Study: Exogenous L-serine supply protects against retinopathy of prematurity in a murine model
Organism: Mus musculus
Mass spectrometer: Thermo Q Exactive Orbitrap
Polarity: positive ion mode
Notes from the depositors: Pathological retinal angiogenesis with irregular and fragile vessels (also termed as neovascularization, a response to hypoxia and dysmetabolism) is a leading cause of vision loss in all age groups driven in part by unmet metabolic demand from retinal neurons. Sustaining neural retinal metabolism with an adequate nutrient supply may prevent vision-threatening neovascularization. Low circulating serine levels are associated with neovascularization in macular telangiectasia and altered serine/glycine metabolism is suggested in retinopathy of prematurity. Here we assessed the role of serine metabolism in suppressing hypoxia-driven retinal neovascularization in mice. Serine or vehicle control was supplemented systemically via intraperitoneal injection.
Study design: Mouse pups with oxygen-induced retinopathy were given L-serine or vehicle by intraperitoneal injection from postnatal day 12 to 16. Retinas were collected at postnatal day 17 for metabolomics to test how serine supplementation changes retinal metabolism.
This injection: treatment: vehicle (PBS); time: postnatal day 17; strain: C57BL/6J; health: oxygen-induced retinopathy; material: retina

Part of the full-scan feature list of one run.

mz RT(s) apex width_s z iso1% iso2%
93.0702 180 4.6e4 10 - - -
118.0650 181 2.4e5 16 - - -
239.0300 181 1.9e5 8 - - -
85.0764 181 1.8e5 13 - - -
277.0993 181 1.8e5 6 - - -
191.0614 181 1.8e5 8 - - -
708.5427 181 1.7e5 32 - - -
613.3502 181 1.5e5 6 - - -
500.3777 181 1.2e5 11 - - -
311.1839 181 1.1e5 10 - - -
813.6148 181 9.6e4 28 - - -
105.0700 181 7.3e4 27 - - -
88.4659 181 7.2e4 16 - - -
558.4193 181 7.1e4 8 - - -
179.1425 181 6.0e4 11 - - -
107.0856 181 5.6e4 16 - - -
239.0336 183 2.3e5 11 - - -
167.9930 183 2.1e5 10 - - -
442.3358 183 1.7e5 11 - - -
254.0746 183 1.4e5 9 - - -
78.3647 183 1.4e5 8 - - -
115.0539 183 1.4e5 8 - - -
69.8997 183 1.0e5 10 - - -
100.6549 183 9.6e4 14 - - -
167.0429 183 9.6e4 10 - - -
143.0067 183 8.7e4 6 - - -
84.7365 183 8.7e4 14 - - -
353.8703 183 8.3e4 11 - - -
629.0993 183 8.2e4 11 - - -
462.1982 183 7.3e4 12 - - -
429.3756 183 6.8e4 19 - - -
88.4672 183 6.6e4 11 - - -
187.1698 183 6.1e4 8 - - -
720.5520 183 5.6e4 33 - - -
183.0766 183 4.2e4 11 - - -
191.0429 184 2.6e5 9 - - -
153.0693 184 2.3e5 9 - - -
167.0067 184 2.2e5 9 - - -
129.0696 184 2.1e5 11 - - -
143.0851 184 1.5e5 8 - - -
367.2677 184 1.3e5 10 - - -
149.0592 184 1.3e5 11 - - -
168.0802 184 1.3e5 8 - - -
134.0090 184 1.2e5 8 - - -
828.0751 184 1.1e5 6 - - -
144.0929 184 9.9e4 9 - - -
157.2739 184 8.4e4 8 - - -
69.8997 184 7.9e4 11 - - -
279.6021 184 7.8e4 12 - - -
575.0506 184 7.8e4 8 - - -
187.1257 184 7.2e4 16 - - -
905.9137 184 7.0e4 10 - - -
78.3338 184 7.0e4 8 - - -
122.0201 184 5.6e4 8 - - -
69.8733 184 5.3e4 7 - - -
746.5675 184 5.3e4 30 - - -
701.5584 184 4.7e4 18 - - -
86.1588 184 4.4e4 9 - - -
177.1282 184 3.9e4 14 - - -
384.2943 186 2.5e5 10 - - -
279.0766 186 2.3e5 16 - - -
141.0098 186 2.1e5 11 - - -
748.5256 186 2.0e5 35 - - -
125.0402 186 2.0e5 9 - - -
234.1331 186 1.9e5 11 - - -
763.5924 186 1.9e5 8 - - -
124.9895 186 1.7e5 11 - - -
98.9998 186 1.7e5 9 - - -
154.0771 186 1.7e5 8 - - -
220.0817 186 1.5e5 11 - - -
155.0697 186 1.1e5 11 - - -
78.3658 186 1.0e5 9 - - -
138.9941 186 1.0e5 10 - - -
84.7352 186 9.9e4 11 - - -
634.5393 186 9.6e4 13 - - -
123.0803 186 9.2e4 16 - - -
200.1638 186 8.7e4 9 - - -
774.5414 186 8.6e4 27 1 50 -
83.7907 186 8.3e4 11 - - -
78.3651 186 8.0e4 11 - - -
67.6150 186 7.8e4 11 - - -
134.0103 186 7.3e4 11 - - -
134.0077 186 7.1e4 11 - - -
157.2766 186 7.1e4 11 - - -
729.5881 186 6.8e4 18 - - -
170.0958 186 6.6e4 82 - - -
69.9004 186 6.4e4 8 - - -
111.0441 186 5.3e4 24 - - -
78.3347 186 4.3e4 7 - - -
222.0674 187 2.8e5 8 - - -
428.3721 187 2.5e5 20 - - -
750.5415 187 1.4e5 34 - - -
207.1100 187 1.2e5 10 - - -
327.0308 187 1.1e5 8 - - -
279.1250 187 1.1e5 8 - - -
198.1845 187 1.1e5 14 - - -
69.8988 187 8.7e4 11 - - -
207.0033 187 8.3e4 11 - - -
862.6290 187 4.9e4 50 - - -
768.5873 187 4.6e4 16 - - -
